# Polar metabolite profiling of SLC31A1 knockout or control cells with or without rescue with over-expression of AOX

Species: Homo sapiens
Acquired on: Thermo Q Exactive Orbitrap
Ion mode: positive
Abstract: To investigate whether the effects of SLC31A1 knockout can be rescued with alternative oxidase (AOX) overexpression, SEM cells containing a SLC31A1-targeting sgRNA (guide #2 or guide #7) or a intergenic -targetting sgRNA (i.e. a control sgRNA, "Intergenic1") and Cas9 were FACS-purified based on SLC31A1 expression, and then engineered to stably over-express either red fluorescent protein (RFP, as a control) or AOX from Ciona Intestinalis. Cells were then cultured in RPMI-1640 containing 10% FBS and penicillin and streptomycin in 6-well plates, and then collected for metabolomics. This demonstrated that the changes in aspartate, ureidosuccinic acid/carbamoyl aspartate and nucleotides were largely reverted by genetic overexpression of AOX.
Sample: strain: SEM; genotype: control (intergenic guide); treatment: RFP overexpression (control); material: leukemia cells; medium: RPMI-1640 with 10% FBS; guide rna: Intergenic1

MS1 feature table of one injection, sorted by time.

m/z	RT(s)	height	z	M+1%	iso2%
557.991	399	5.7e4	-	-	-
305.133	399	4.6e4	-	-	-
524.024	399	3.7e4	-	-	-
226.119	399	3.1e4	-	-	-
402.095	399	2.6e4	-	-	-
679.971	401	3.6e4	-	-	-
518.034	401	2.9e4	-	-	-
161.092	402	1.3e5	-	-	-
130.086	402	1.0e5	-	-	-
146.062	402	1.0e5	-	-	-
206.077	402	9.0e4	-	-	-
337.104	402	4.0e4	-	-	-
302.134	402	3.8e4	-	-	-
319.093	402	3.8e4	-	-	-
181.028	403	1.4e5	-	-	-
263.069	403	1.3e5	-	-	-
852.881	403	1.1e5	1	36	-
513.085	403	9.0e4	-	-	-
120.100	403	7.9e4	-	-	-
90.547	403	5.7e4	-	-	-
128.051	403	5.4e4	-	-	-
546.006	403	4.9e4	-	-	-
231.117	403	3.6e4	-	-	-
178.107	403	3.2e4	-	-	-
836.906	405	3.4e5	1	38	22
247.109	405	3.1e5	1	18	-
120.061	405	1.3e5	-	-	-
461.358	405	1.0e5	-	-	-
157.133	405	9.4e4	-	-	-
224.039	405	8.0e4	-	-	-
440.941	405	7.5e4	-	-	-
246.113	405	7.1e4	-	-	-
349.140	405	6.2e4	-	-	-
459.974	405	4.0e4	-	-	-
455.032	405	3.8e4	-	-	-
659.038	405	3.2e4	-	-	-
222.055	406	8.0e4	-	-	-
140.002	406	3.6e4	-	-	-
103.039	408	3.0e5	-	-	-
276.107	408	1.2e5	-	-	-
